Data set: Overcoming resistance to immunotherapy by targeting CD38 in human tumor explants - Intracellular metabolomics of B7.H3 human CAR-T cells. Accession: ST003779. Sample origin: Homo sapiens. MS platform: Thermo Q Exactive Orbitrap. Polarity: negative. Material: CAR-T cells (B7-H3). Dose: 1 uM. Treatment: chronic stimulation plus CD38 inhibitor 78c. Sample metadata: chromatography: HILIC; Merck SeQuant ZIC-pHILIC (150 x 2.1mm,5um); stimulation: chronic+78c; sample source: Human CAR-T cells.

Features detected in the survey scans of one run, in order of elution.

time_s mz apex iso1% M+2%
460 80.012 2.7e5 - -
460 419.063 2.5e5 - -
460 303.984 2.4e5 - -
460 283.057 2.3e5 - -
460 253.001 2.1e5 - -
460 277.036 1.9e5 - -
460 287.969 1.9e5 - -
460 388.051 1.8e5 - -
460 203.036 1.8e5 - -
460 221.047 1.7e5 - -
460 276.052 1.7e5 - -
460 339.083 1.7e5 - -
461 406.062 1.2e6 22 -
461 305.032 8.3e5 10 -
461 429.078 4.7e5 41 -
461 232.050 4.2e5 - -
461 285.973 4.1e5 - -
461 364.947 3.5e5 - -
461 388.000 3.2e5 - -
461 345.082 2.7e5 - -
461 249.042 2.6e5 - -
461 391.068 2.6e5 - -
461 327.051 1.8e5 - -
461 131.015 1.7e5 - -
462 143.072 7.0e5 - -
462 206.030 5.3e5 - -
462 278.068 4.2e5 - -
462 404.046 2.6e5 - -
462 291.083 1.7e5 - -
464 215.067 8.5e5 - -
464 303.052 2.3e5 - -
464 320.043 2.0e5 - -
465 248.077 4.2e5 - -
465 313.004 1.8e5 - -
466 189.004 6.8e5 - -
466 304.047 5.4e5 - -
466 387.056 4.1e5 - -
466 209.030 4.0e5 - -
466 231.061 3.6e5 - -
466 405.078 3.4e5 - -
466 474.086 1.9e5 - -
467 235.045 5.7e5 - -
467 439.089 5.1e5 16 -
467 286.056 4.1e5 - -
468 103.999 4.0e5 - -
468 135.945 2.3e5 - -
469 170.996 1.6e6 - -
469 162.040 7.2e5 - -
469 160.025 3.7e5 - -
469 414.981 2.7e5 - -
469 194.905 2.7e5 - -
469 365.072 2.3e5 - -
469 441.978 1.8e5 - -
469 125.900 1.8e5 - -
471 364.052 5.9e5 16 -
471 127.040 2.2e5 - -
472 468.103 8.2e5 - -
472 330.046 7.4e5 - -
472 322.077 7.1e5 15 -
472 294.009 4.8e5 - -
472 573.074 4.3e5 29 -
472 425.057 3.6e5 - -
472 572.078 3.3e5 - -
472 390.048 2.1e5 - -
473 323.061 1.4e6 - -
473 382.062 1.2e6 14 -
473 191.039 8.7e5 19 -
473 229.035 4.9e5 - -
473 571.075 4.3e5 - -
473 290.051 2.5e5 - -
474 364.000 6.7e5 16 -
474 213.051 2.4e5 - -
474 245.042 1.8e5 - -
475 381.078 8.2e5 - -
475 377.072 5.6e5 18 -
475 390.981 3.4e5 - -
475 125.900 2.0e5 - -
476 409.024 1.2e6 16 -
476 317.051 1.1e6 14 -
476 257.030 8.0e5 14 -
476 262.056 3.9e5 - -
476 234.061 3.8e5 - -
476 157.014 3.2e5 - -
476 408.028 3.0e5 - -
476 616.086 2.5e5 - -
476 87.020 2.4e5 - -
476 427.035 2.3e5 - -
476 216.051 2.3e5 - -
476 404.064 1.9e5 - -
478 411.068 5.0e5 24 -
478 200.104 4.8e5 - -
478 405.031 2.9e5 - -
478 170.984 2.6e5 - -
479 144.030 5.0e5 - -
479 361.005 4.7e5 21 -
480 283.029 2.3e5 - -
481 293.051 1.3e6 13 -
481 403.060 1.3e6 - -
481 91.022 3.9e5 - -
481 253.092 1.9e5 - -
